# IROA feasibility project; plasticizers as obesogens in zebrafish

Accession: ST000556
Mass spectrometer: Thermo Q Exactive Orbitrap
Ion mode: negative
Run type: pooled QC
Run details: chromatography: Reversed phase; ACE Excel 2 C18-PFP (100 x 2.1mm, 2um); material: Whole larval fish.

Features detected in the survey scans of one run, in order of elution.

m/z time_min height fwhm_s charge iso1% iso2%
834.846 0.65 1.5e5 1 - - -
800.851 0.65 1.5e5 1 - - -
330.905 0.65 1.4e5 2 - - -
732.865 0.65 1.2e5 1 - - -
270.891 0.65 1.2e5 1 - - -
406.866 0.65 1.2e5 1 - - -
868.837 0.65 1.1e5 1 - - -
474.852 0.65 1.0e5 1 - - -
774.845 0.65 1.0e5 1 - - -
678.812 0.65 9.9e4 1 - - -
842.832 0.65 9.7e4 1 - - -
542.840 0.65 9.6e4 1 - - -
826.857 0.65 9.2e4 1 - - -
466.881 0.65 8.9e4 1 - - -
602.856 0.65 8.8e4 1 - - -
738.830 0.65 8.6e4 1 - - -
882.775 0.65 8.4e4 1 - - -
155.991 0.65 7.9e4 2 - - -
388.876 0.65 7.2e4 1 - - -
798.815 0.65 2.1e5 1 - - -
552.860 0.65 1.7e5 1 - - -
756.820 0.65 1.6e5 1 - - -
620.844 0.65 1.5e5 1 - - -
484.871 0.65 1.5e5 1 - - -
196.947 0.65 1.4e5 1 - - -
688.833 0.65 1.2e5 1 - - -
698.866 0.65 1.2e5 1 - - -
416.883 0.65 9.1e4 1 - - -
761.845 0.65 8.6e4 1 - - -
646.858 0.65 3.9e5 1 - - -
730.828 0.65 2.5e5 1 - - -
580.865 0.65 2.4e5 1 - - -
782.831 0.65 1.9e5 1 - - -
164.957 0.65 1.3e5 1 - - -
348.894 0.65 1.1e5 1 - - -
280.906 0.65 9.4e4 1 - - -
784.828 0.65 9.1e4 1 - - -
500.855 0.66 5.5e5 1 - - -
322.891 0.66 5.3e5 1 - - -
444.892 0.66 5.3e5 1 - - -
568.840 0.66 4.4e5 1 - - -
512.878 0.66 3.2e5 1 - - -
636.826 0.66 3.1e5 1 - - -
304.903 0.66 3.0e5 1 - - -
236.916 0.66 2.2e5 1 - - -
324.890 0.66 2.2e5 1 - - -
392.879 0.66 2.1e5 1 - - -
352.912 0.66 2.0e5 1 - - -
460.865 0.66 1.7e5 1 - - -
528.852 0.66 1.5e5 1 - - -
244.888 0.66 1.2e5 1 - - -
424.833 0.66 5.0e5 1 - - -
434.861 0.66 4.8e5 1 - - -
490.824 0.66 4.3e5 1 - - -
492.819 0.66 4.1e5 1 - - -
300.884 0.66 3.5e5 1 - - -
254.905 0.66 3.4e5 1 - - -
380.850 0.66 3.2e5 1 - - -
550.777 0.66 2.9e5 1 - - -
560.805 0.66 2.9e5 1 - - -
558.812 0.66 2.6e5 1 - - -
382.849 0.66 2.3e5 1 - - -
450.837 0.66 2.1e5 1 - - -
148.944 0.66 2.0e5 1 - - -
626.794 0.66 1.9e5 1 - - -
284.925 0.66 1.6e5 1 - - -
294.874 0.66 1.6e5 1 - - -
256.902 0.66 1.5e5 1 - - -
426.828 0.66 1.4e5 1 - - -
226.887 0.66 1.3e5 1 - - -
103.065 0.66 7.8e4 1 - - -
300.901 0.66 6.9e4 1 - - -
422.836 0.66 5.1e5 1 - - -
414.803 0.66 5.0e5 1 - - -
312.863 0.66 4.9e5 1 - - -
412.807 0.66 4.0e5 1 - - -
482.791 0.66 3.7e5 1 - - -
232.896 0.66 3.7e5 1 - - -
480.795 0.66 3.5e5 1 - - -
314.861 0.66 3.3e5 1 - - -
358.842 0.66 3.0e5 1 - - -
370.824 0.66 2.6e5 1 - - -
540.753 0.66 2.5e5 1 - - -
498.767 0.66 2.4e5 1 - - -
416.801 0.66 2.3e5 1 - - -
598.706 0.66 2.3e5 1 - - -
440.808 0.66 2.2e5 1 - - -
548.784 0.66 2.1e5 1 - - -
538.755 0.66 2.0e5 1 - - -
484.788 0.66 2.0e5 1 - - -
438.810 0.66 1.9e5 1 - - -
556.721 0.66 1.9e5 1 - - -
600.706 0.66 1.9e5 1 - - -
542.749 0.66 1.8e5 1 - - -
500.764 0.66 1.4e5 1 - - -
432.774 0.66 1.2e5 1 - - -
554.726 0.66 1.1e5 1 - - -
232.915 0.66 7.9e4 1 - - -
102.984 0.66 7.3e4 1 - - -
348.813 0.67 5.4e5 1 - - -
472.762 0.67 4.5e5 1 - - -
216.937 0.67 3.6e5 1 - - -
372.820 0.67 3.0e5 1 - - -
430.779 0.67 2.8e5 1 - - -
530.720 0.67 2.7e5 1 - - -
470.765 0.67 2.6e5 1 - - -
474.762 0.67 2.6e5 1 - - -
588.677 0.67 2.4e5 1 - - -
488.736 0.67 2.3e5 1 - - -
532.721 0.67 2.3e5 1 - - -
606.650 0.67 2.3e5 1 - - -
546.697 0.67 2.2e5 1 - - -
490.735 0.67 2.1e5 1 - - -
590.676 0.67 2.0e5 1 - - -
428.780 0.67 1.9e5 1 - - -
616.679 0.67 1.8e5 1 - - -
548.693 0.67 1.7e5 1 - - -
528.726 0.67 1.5e5 1 - - -
544.698 0.67 1.2e5 1 - - -
350.811 0.67 1.2e5 3 - - -
292.853 0.67 1.1e5 1 - - -
592.674 0.67 1.1e5 1 - - -
602.658 0.67 9.9e4 1 - - -
674.639 0.67 9.3e4 1 - - -
646.639 0.67 8.5e4 1 - - -
632.656 0.67 8.1e4 1 - - -
462.736 0.67 5.0e5 2 - - -
148.950 0.67 4.8e5 2 - - -
404.776 0.67 4.4e5 3 - - -
464.730 0.67 4.3e5 3 - - -
406.772 0.67 3.3e5 1 - - -
580.646 0.67 3.2e5 1 - - -
596.621 0.67 3.1e5 3 - - -
402.779 0.67 2.7e5 3 - - -
522.690 0.67 2.7e5 3 - - -
460.737 0.67 2.3e5 3 - - -
578.651 0.67 2.3e5 3 - - -
604.655 0.67 2.2e5 1 - - -
164.910 0.67 2.1e5 3 - - -
598.618 0.67 2.0e5 3 - - -
622.625 0.67 1.6e5 1 - - -
664.615 0.67 1.3e5 1 - - -
518.695 0.67 1.2e5 1 - - -
408.769 0.67 1.1e5 2 - - -
102.930 0.67 7.2e4 1 - - -
564.666 0.67 7.0e4 1 - - -
138.921 0.67 4.3e5 2 - - -
536.667 0.67 3.0e5 3 - - -
340.783 0.67 2.9e5 3 - - -
568.620 0.67 2.9e5 3 - - -
130.984 0.67 2.6e5 1 - - -
520.692 0.67 2.5e5 3 - - -
164.927 0.67 2.5e5 2 - - -
820.431 0.67 1.8e5 3 - - -
654.580 0.67 1.7e5 3 - - -
540.662 0.67 1.7e5 3 - - -
630.570 0.67 1.5e5 2 - - -
466.727 0.67 1.5e5 1 - - -
524.686 0.67 1.3e5 2 - - -
458.698 0.67 1.1e5 1 - - -
213.086 0.67 9.7e4 1 - - -
132.886 0.67 6.9e4 1 - - -
558.594 0.68 4.3e5 2 - - -
570.619 0.68 4.2e5 2 - - -
140.918 0.68 3.7e5 2 - - -
392.750 0.68 3.6e5 2 - - -
572.615 0.68 3.0e5 2 - - -
564.584 0.68 2.9e5 2 - - -
594.624 0.68 2.8e5 3 - - -
794.424 0.68 2.3e5 2 - - -
398.741 0.68 2.1e5 3 - - -
792.422 0.68 1.8e5 1 - - -
130.889 0.68 1.8e5 1 - - -
796.424 0.68 1.7e5 1 - - -
128.892 0.68 1.7e5 1 - - -
854.375 0.68 1.4e5 2 - - -
556.595 0.68 1.4e5 2 - - -
532.627 0.68 1.2e5 2 - - -
677.499 0.68 1.1e5 2 - - -
508.666 0.68 1.1e5 2 - - -
156.895 0.68 1.1e5 2 - - -
672.550 0.68 8.9e4 2 - - -
446.669 0.68 4.9e5 2 - - -
396.744 0.68 4.8e5 2 - - -
588.589 0.68 4.7e5 2 - - -
810.398 0.68 4.6e5 2 - - -
500.634 0.68 4.3e5 2 - - -
504.629 0.68 4.3e5 2 - - -
450.708 0.68 3.7e5 2 - - -
512.659 0.68 3.5e5 2 - - -
456.699 0.68 3.4e5 2 - - -
526.639 0.68 3.4e5 2 - - -
808.397 0.68 3.4e5 2 - - -
620.546 0.68 2.9e5 1 - - -
694.476 0.68 2.7e5 2 - - -
814.383 0.68 2.6e5 2 - - -
356.757 0.68 2.5e5 2 - - -
836.405 0.68 2.4e5 2 - - -
590.586 0.68 2.3e5 2 - - -
644.554 0.68 2.2e5 2 - - -
